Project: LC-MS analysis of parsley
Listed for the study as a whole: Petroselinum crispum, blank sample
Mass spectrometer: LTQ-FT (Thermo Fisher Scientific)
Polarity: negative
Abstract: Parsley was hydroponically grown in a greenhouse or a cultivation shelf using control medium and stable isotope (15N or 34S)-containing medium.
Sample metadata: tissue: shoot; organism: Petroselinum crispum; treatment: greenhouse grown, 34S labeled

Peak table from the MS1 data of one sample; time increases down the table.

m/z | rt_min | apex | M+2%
745.8596 | 9.55 | 1.9e4 | -
602.8833 | 9.62 | 4.2e4 | -
614.9006 | 9.62 | 2.0e4 | 69
630.8781 | 9.69 | 6.2e4 | 48
874.8164 | 9.69 | 1.8e4 | -
876.8151 | 9.73 | 2.2e4 | 28
746.8561 | 9.73 | 1.8e4 | 35
404.9149 | 9.76 | 7.9e4 | -
762.8333 | 9.76 | 3.0e4 | -
744.8587 | 9.76 | 2.3e4 | -
603.8844 | 9.76 | 2.3e4 | -
604.8806 | 9.76 | 2.1e4 | -
732.8410 | 9.76 | 1.9e4 | 51
875.8174 | 9.79 | 2.0e4 | -
519.8960 | 9.86 | 2.3e4 | -
1005.7757 | 9.86 | 1.8e4 | -
646.8553 | 9.89 | 8.7e4 | 40
581.5745 | 9.89 | 1.9e4 | -
526.1888 | 9.89 | 1.8e4 | -
618.8607 | 9.92 | 7.8e4 | 37
760.8360 | 9.92 | 5.7e4 | -
906.7719 | 9.92 | 2.8e4 | -
890.7941 | 9.92 | 2.5e4 | 77
403.9179 | 9.96 | 6.1e4 | -
634.8384 | 9.96 | 3.7e4 | -
581.5901 | 9.96 | 2.3e4 | -
526.1994 | 9.96 | 2.0e4 | -
650.0117 | 9.96 | 1.9e4 | -
613.8994 | 9.96 | 1.9e4 | -
480.4455 | 9.96 | 1.7e4 | -
776.8132 | 10.00 | 8.0e4 | 39
792.7909 | 10.00 | 5.7e4 | 26
678.8107 | 10.00 | 5.2e4 | 16
922.7499 | 10.00 | 1.7e4 | 40
649.9931 | 10.00 | 1.7e4 | -
664.8300 | 10.03 | 2.7e4 | 31
564.8305 | 10.07 | 2.8e4 | -
663.8346 | 10.07 | 2.6e4 | -
808.7689 | 10.07 | 2.2e4 | -
434.8725 | 10.10 | 5.4e4 | -
382.8416 | 10.59 | 1.8e4 | -
784.6769 | 10.77 | 6.7e4 | 47
868.6383 | 10.77 | 5.5e4 | -
1222.4573 | 10.77 | 3.5e4 | -
364.8701 | 10.77 | 2.6e4 | -
751.6825 | 10.77 | 2.1e4 | 19
792.6640 | 10.77 | 2.0e4 | -
1052.5357 | 10.81 | 9.7e4 | 93
616.7544 | 10.81 | 6.6e4 | 37
700.7157 | 10.81 | 6.4e4 | -
532.7931 | 10.81 | 5.7e4 | -
1136.4976 | 10.81 | 5.5e4 | -
1138.4959 | 10.81 | 5.1e4 | 41
759.6694 | 10.81 | 4.7e4 | 22
952.6003 | 10.81 | 4.5e4 | -
843.6310 | 10.81 | 4.0e4 | 25
804.6465 | 10.81 | 3.9e4 | 12
888.6085 | 10.81 | 3.9e4 | -
954.5979 | 10.81 | 3.6e4 | 29
870.6362 | 10.81 | 3.6e4 | -
927.5924 | 10.81 | 3.5e4 | -
758.6703 | 10.81 | 3.3e4 | -
674.7087 | 10.81 | 3.3e4 | -
972.5702 | 10.81 | 3.1e4 | -
702.7136 | 10.81 | 3.1e4 | -
793.6629 | 10.81 | 3.0e4 | -
448.8317 | 10.81 | 3.0e4 | -
675.7080 | 10.81 | 3.0e4 | -
1056.5332 | 10.81 | 3.0e4 | -
720.6852 | 10.81 | 2.9e4 | -
842.6318 | 10.81 | 2.8e4 | -
212.9212 | 10.81 | 2.7e4 | -
1036.5609 | 10.81 | 2.7e4 | 99
887.6121 | 10.81 | 2.5e4 | -
877.6240 | 10.81 | 2.4e4 | 22
636.7245 | 10.81 | 2.4e4 | -
552.7634 | 10.81 | 2.3e4 | -
1012.5531 | 10.81 | 2.2e4 | -
708.7027 | 10.81 | 2.1e4 | -
750.6831 | 10.81 | 2.0e4 | -
1120.5230 | 10.81 | 1.9e4 | 103
803.6499 | 10.81 | 1.9e4 | -
709.7015 | 10.81 | 1.9e4 | -
971.5743 | 10.81 | 1.8e4 | -
1096.5151 | 10.81 | 1.8e4 | -
961.5851 | 10.81 | 1.8e4 | 44
1003.5669 | 10.81 | 1.8e4 | 49
534.7913 | 10.81 | 1.7e4 | -
920.6051 | 10.81 | 1.7e4 | -
876.6254 | 10.81 | 1.7e4 | -
892.5641 | 10.89 | 5.8e4 | -
976.5261 | 10.89 | 4.4e4 | -
894.5616 | 10.89 | 3.6e4 | -
806.6069 | 10.89 | 3.2e4 | -
581.5959 | 10.89 | 2.0e4 | -
890.5687 | 10.89 | 1.8e4 | -
526.2077 | 10.89 | 1.8e4 | -
646.6364 | 10.93 | 4.3e4 | -
730.5970 | 10.93 | 3.9e4 | -
386.8003 | 10.93 | 2.6e4 | -
350.8402 | 10.93 | 2.2e4 | -
822.5108 | 10.97 | 3.2e4 | -
740.5460 | 10.97 | 2.9e4 | -
266.8790 | 10.97 | 2.7e4 | -
494.7156 | 10.97 | 2.6e4 | -
738.5495 | 10.97 | 2.5e4 | -
318.8407 | 10.97 | 2.3e4 | -
702.5899 | 10.97 | 2.3e4 | -
580.6735 | 10.97 | 2.1e4 | -
524.7196 | 10.97 | 2.1e4 | -
402.8021 | 10.97 | 1.9e4 | -
618.6287 | 10.97 | 1.9e4 | -
404.7979 | 10.97 | 1.8e4 | -
566.6690 | 10.97 | 1.7e4 | -
564.6711 | 11.01 | 5.3e4 | -
562.6752 | 11.01 | 4.6e4 | -
824.5073 | 11.01 | 3.2e4 | -
578.6772 | 11.01 | 3.1e4 | -
442.7534 | 11.01 | 3.0e4 | -
440.7580 | 11.01 | 2.9e4 | -
908.4701 | 11.01 | 2.9e4 | -
700.5941 | 11.01 | 2.7e4 | -
616.6333 | 11.01 | 2.6e4 | -
526.7155 | 11.01 | 2.6e4 | -
581.6097 | 11.01 | 2.4e4 | -
526.2204 | 11.01 | 2.2e4 | -
906.4727 | 11.01 | 2.2e4 | -
992.4319 | 11.01 | 2.1e4 | -
480.7093 | 11.01 | 1.8e4 | -
496.7112 | 11.01 | 1.7e4 | -
732.5936 | 11.05 | 6.2e4 | -
648.6327 | 11.05 | 6.2e4 | -
816.5550 | 11.05 | 5.6e4 | -
304.8348 | 11.05 | 4.7e4 | -
650.6303 | 11.05 | 2.4e4 | -
982.4827 | 11.05 | 2.2e4 | -
734.5908 | 11.05 | 2.2e4 | -
818.5525 | 11.05 | 2.1e4 | -
690.6516 | 11.05 | 2.0e4 | -
650.0245 | 11.05 | 2.0e4 | -
302.8389 | 11.05 | 1.9e4 | -
1076.3929 | 11.05 | 1.7e4 | -
808.6028 | 11.09 | 9.0e4 | -
892.5639 | 11.09 | 7.1e4 | -
472.7573 | 11.09 | 6.3e4 | -
388.7960 | 11.09 | 5.8e4 | -
726.6387 | 11.09 | 4.8e4 | -
554.7232 | 11.09 | 4.4e4 | -
642.6783 | 11.09 | 4.4e4 | -
638.6846 | 11.09 | 4.1e4 | -
558.7171 | 11.09 | 3.9e4 | -
984.4793 | 11.09 | 3.6e4 | -
470.7618 | 11.09 | 3.3e4 | -
474.7555 | 11.09 | 2.5e4 | -
1068.4410 | 11.09 | 2.4e4 | -
766.6227 | 11.09 | 2.0e4 | -
708.6679 | 11.09 | 1.9e4 | -
624.7068 | 11.09 | 1.9e4 | -
1070.4391 | 11.09 | 1.8e4 | -
976.5256 | 11.13 | 5.5e4 | -
810.6001 | 11.13 | 4.7e4 | -
894.5615 | 11.13 | 4.0e4 | -
1062.4859 | 11.13 | 3.6e4 | -
978.5249 | 11.13 | 3.6e4 | -
722.6451 | 11.13 | 3.4e4 | -
806.6070 | 11.13 | 3.2e4 | -
1314.3711 | 11.13 | 2.4e4 | -
1146.4476 | 11.13 | 2.4e4 | -
1228.4105 | 11.13 | 2.4e4 | -
804.6286 | 11.13 | 2.2e4 | -
1230.4099 | 11.13 | 2.0e4 | -
876.5903 | 11.13 | 1.8e4 | -
847.6095 | 11.13 | 1.8e4 | -
763.6444 | 11.13 | 1.7e4 | -
613.9265 | 11.16 | 2.6e4 | -
480.4691 | 11.16 | 2.4e4 | -
584.9436 | 11.16 | 2.2e4 | -
552.5393 | 11.16 | 2.2e4 | -
668.9050 | 11.16 | 2.1e4 | -
736.7109 | 11.16 | 2.0e4 | -
333.0596 | 11.20 | 4.6e4 | -
868.6381 | 11.20 | 4.1e4 | 77
603.0040 | 11.20 | 4.0e4 | -
800.7470 | 11.20 | 3.4e4 | -
594.8681 | 11.20 | 3.2e4 | -
686.9647 | 11.20 | 3.0e4 | -
803.6502 | 11.20 | 2.2e4 | -
465.8087 | 11.20 | 2.1e4 | -
364.8699 | 11.20 | 2.1e4 | -
259.0229 | 11.20 | 1.9e4 | -
716.7847 | 11.20 | 1.8e4 | -
762.7892 | 11.20 | 1.8e4 | -
836.8270 | 11.20 | 1.7e4 | -
752.8660 | 11.20 | 1.7e4 | -
1095.5151 | 11.20 | 1.7e4 | 62
466.8035 | 11.24 | 8.9e4 | -
382.8420 | 11.24 | 6.7e4 | -
700.7150 | 11.24 | 5.1e4 | 39
1136.4961 | 11.24 | 4.9e4 | 97
616.7540 | 11.24 | 4.8e4 | -
784.6761 | 11.24 | 4.6e4 | 64
532.7929 | 11.24 | 4.0e4 | -
843.6300 | 11.24 | 3.9e4 | 33
804.6457 | 11.24 | 3.8e4 | -
675.7076 | 11.24 | 3.7e4 | -
952.5987 | 11.24 | 3.4e4 | 66
674.7083 | 11.24 | 3.3e4 | -
758.6693 | 11.24 | 3.0e4 | -
1056.5327 | 11.24 | 2.8e4 | -
927.5919 | 11.24 | 2.8e4 | 37
448.8314 | 11.24 | 2.8e4 | -
884.7070 | 11.24 | 2.8e4 | -
842.6306 | 11.24 | 2.7e4 | -
510.9070 | 11.24 | 2.6e4 | -
650.0258 | 11.24 | 2.6e4 | -
1011.5527 | 11.24 | 2.3e4 | 36
618.7520 | 11.24 | 2.2e4 | -
968.6689 | 11.24 | 2.2e4 | -
1052.6307 | 11.24 | 2.0e4 | -
1036.5599 | 11.24 | 2.0e4 | -
632.8234 | 11.24 | 2.0e4 | -
678.8298 | 11.24 | 1.8e4 | -
426.9454 | 11.24 | 1.7e4 | -
1054.6297 | 11.24 | 1.7e4 | -
886.7054 | 11.24 | 1.7e4 | -
1140.4959 | 11.24 | 1.7e4 | -
1052.5345 | 11.28 | 8.1e4 | 102
759.6687 | 11.28 | 4.7e4 | -
888.6075 | 11.28 | 3.6e4 | -
720.6844 | 11.28 | 3.6e4 | -
972.5699 | 11.28 | 3.4e4 | -
581.6161 | 11.28 | 3.3e4 | -
636.7239 | 11.28 | 3.2e4 | -
1220.4580 | 11.28 | 2.8e4 | 107
887.6105 | 11.28 | 2.7e4 | -
650.0395 | 11.28 | 2.7e4 | -
835.6433 | 11.28 | 2.1e4 | -
1038.5578 | 11.28 | 2.0e4 | -
633.7239 | 11.28 | 1.9e4 | -
552.5343 | 11.28 | 1.9e4 | -
793.6621 | 11.28 | 1.8e4 | -
751.6815 | 11.28 | 1.7e4 | -
526.2274 | 11.32 | 3.2e4 | -
526.2366 | 11.32 | 2.3e4 | -
606.0747 | 11.32 | 2.1e4 | -
808.6147 | 11.35 | 7.6e4 | -
892.5756 | 11.35 | 5.9e4 | -
976.5379 | 11.35 | 5.7e4 | -
638.6939 | 11.35 | 5.4e4 | -
348.8540 | 11.35 | 5.1e4 | -
1060.4984 | 11.35 | 4.7e4 | -
554.7326 | 11.35 | 4.3e4 | -
602.7359 | 11.35 | 4.2e4 | -
518.7748 | 11.35 | 3.0e4 | -
386.8098 | 11.35 | 2.8e4 | -
762.6507 | 11.35 | 2.4e4 | -
761.6511 | 11.35 | 2.1e4 | -
434.8135 | 11.35 | 2.1e4 | -
790.6419 | 11.35 | 2.0e4 | -
805.6301 | 11.35 | 1.7e4 | -
1146.4606 | 11.35 | 1.7e4 | -
889.5894 | 11.35 | 1.7e4 | -
890.5771 | 11.39 | 9.0e4 | -
432.8153 | 11.39 | 7.2e4 | -
974.5383 | 11.39 | 6.8e4 | -
1058.5005 | 11.39 | 5.6e4 | -
686.6966 | 11.39 | 5.4e4 | -
1142.4611 | 11.39 | 4.0e4 | 103
1182.4153 | 11.39 | 3.1e4 | -
1180.4172 | 11.39 | 2.9e4 | -
581.6220 | 11.39 | 2.8e4 | -
470.7713 | 11.39 | 2.8e4 | -
640.6917 | 11.39 | 2.7e4 | -
736.6724 | 11.39 | 2.6e4 | -
264.8926 | 11.39 | 2.5e4 | -
930.5731 | 11.39 | 2.4e4 | -
894.5736 | 11.39 | 2.2e4 | -
556.7307 | 11.39 | 2.2e4 | -
1062.5000 | 11.39 | 1.8e4 | -
1014.5346 | 11.39 | 1.7e4 | 60
382.8420 | 11.47 | 7.4e4 | -
212.9213 | 11.47 | 4.7e4 | -
552.7631 | 11.47 | 2.5e4 | -
736.6925 | 11.47 | 2.2e4 | -
796.6352 | 11.47 | 1.7e4 | -
876.5802 | 11.51 | 9.5e4 | -
624.6965 | 11.51 | 9.0e4 | -
540.7354 | 11.51 | 8.6e4 | -
874.5828 | 11.51 | 8.5e4 | -
960.5412 | 11.51 | 6.7e4 | -
958.5440 | 11.51 | 5.8e4 | -
1044.5026 | 11.51 | 4.6e4 | -
794.6164 | 11.51 | 4.4e4 | -
878.5781 | 11.51 | 4.1e4 | -
526.2126 | 11.51 | 3.7e4 | -
1042.5049 | 11.51 | 3.6e4 | -
650.0226 | 11.51 | 3.5e4 | -
962.5393 | 11.51 | 3.0e4 | -
542.7333 | 11.51 | 2.8e4 | -
480.4559 | 11.51 | 2.7e4 | -
372.8127 | 11.51 | 2.5e4 | -
1128.4645 | 11.51 | 2.2e4 | -
1126.4657 | 11.51 | 2.1e4 | -
952.5106 | 11.51 | 2.1e4 | -
442.0200 | 11.51 | 1.8e4 | -
454.7764 | 11.55 | 8.9e4 | -
370.8151 | 11.55 | 6.6e4 | -
782.5899 | 11.55 | 5.3e4 | -
456.7741 | 11.55 | 4.7e4 | -
698.6285 | 11.55 | 4.6e4 | -
710.6555 | 11.55 | 4.5e4 | -
696.6311 | 11.55 | 4.1e4 | -
286.8538 | 11.55 | 3.8e4 | -
614.6678 | 11.55 | 3.8e4 | -
612.6704 | 11.55 | 3.6e4 | -
650.0121 | 11.55 | 3.6e4 | -
780.5923 | 11.55 | 3.4e4 | -
626.6946 | 11.55 | 3.3e4 | -
526.2036 | 11.55 | 3.3e4 | -
528.7091 | 11.55 | 2.5e4 | -
784.5870 | 11.55 | 2.5e4 | -
552.5128 | 11.55 | 2.3e4 | -
644.8685 | 11.55 | 2.2e4 | -
736.6840 | 11.55 | 2.2e4 | -
560.9074 | 11.55 | 2.1e4 | -
480.4490 | 11.55 | 2.1e4 | -
444.7478 | 11.55 | 2.1e4 | -
581.6025 | 11.58 | 3.8e4 | -
225.0620 | 11.58 | 3.8e4 | -
392.9845 | 11.58 | 3.5e4 | -
613.9123 | 11.58 | 3.3e4 | -
552.5229 | 11.58 | 2.7e4 | -
309.0233 | 11.58 | 2.3e4 | -
225.0613 | 11.62 | 2.7e4 | -
284.0989 | 11.66 | 4.1e4 | -
311.1098 | 11.66 | 3.3e4 | -
581.5789 | 11.66 | 3.2e4 | -
649.9974 | 11.66 | 2.9e4 | -
613.8877 | 11.66 | 2.4e4 | -
690.6205 | 11.66 | 2.4e4 | -
480.4379 | 11.66 | 2.3e4 | -
736.6605 | 11.66 | 2.1e4 | -
552.5018 | 11.66 | 2.0e4 | -
312.0937 | 11.69 | 1.8e4 | -
1381.2072 | 11.69 | 1.8e4 | -
526.1943 | 11.69 | 1.7e4 | -
403.0195 | 11.73 | 2.0e4 | -
526.1908 | 11.77 | 3.1e4 | -
364.1046 | 11.77 | 1.8e4 | -
561.1108 | 11.77 | 1.7e4 | -
377.0857 | 11.81 | 8.4e4 | -
329.0871 | 11.81 | 4.2e4 | -
379.0828 | 11.81 | 2.8e4 | -
284.1385 | 11.84 | 3.7e4 | 24
341.1092 | 11.84 | 3.3e4 | -
328.1281 | 11.84 | 3.2e4 | -
474.1971 | 11.84 | 3.0e4 | -
474.1466 | 11.84 | 2.2e4 | -
670.2442 | 11.84 | 2.1e4 | -
578.2562 | 11.84 | 1.7e4 | -
626.2543 | 11.88 | 4.4e4 | 33
736.3459 | 11.88 | 4.1e4 | -
533.3072 | 11.88 | 3.3e4 | -
643.3996 | 11.88 | 2.3e4 | -
381.1995 | 11.88 | 2.3e4 | -
516.1621 | 11.88 | 2.0e4 | -
875.4225 | 11.88 | 1.9e4 | -
577.2972 | 11.88 | 1.9e4 | -
636.2828 | 11.88 | 1.9e4 | -
145.0617 | 11.91 | 4.6e4 | -
387.1146 | 11.91 | 2.3e4 | -
415.1570 | 11.95 | 4.5e4 | -
237.0619 | 11.99 | 3.0e4 | -
581.5890 | 11.99 | 2.7e4 | -
395.2149 | 11.99 | 1.9e4 | -
195.0505 | 11.99 | 1.7e4 | -
325.1255 | 12.03 | 7.4e4 | -
439.0859 | 12.03 | 2.8e4 | -
488.1621 | 12.06 | 8.8e4 | -
195.0508 | 12.06 | 4.9e4 | -
146.0457 | 12.06 | 4.0e4 | -
386.1304 | 12.06 | 2.7e4 | -
416.1410 | 12.06 | 2.2e4 | -
649.2307 | 12.06 | 2.0e4 | -
396.1987 | 12.06 | 1.7e4 | -
403.1487 | 12.09 | 3.2e4 | -
355.0882 | 12.09 | 3.0e4 | -
417.1250 | 12.09 | 2.6e4 | -
581.6063 | 12.09 | 2.4e4 | -
581.5992 | 12.09 | 2.1e4 | -
601.1384 | 12.09 | 2.0e4 | -
225.0609 | 12.09 | 2.0e4 | -
535.1515 | 12.09 | 2.0e4 | -
277.0332 | 12.09 | 1.9e4 | -
331.0550 | 12.09 | 1.8e4 | -
650.2142 | 12.12 | 6.5e4 | 7
195.0507 | 12.12 | 4.6e4 | -
195.0513 | 12.12 | 4.4e4 | -
146.0459 | 12.12 | 4.1e4 | -
215.0330 | 12.12 | 3.6e4 | 30
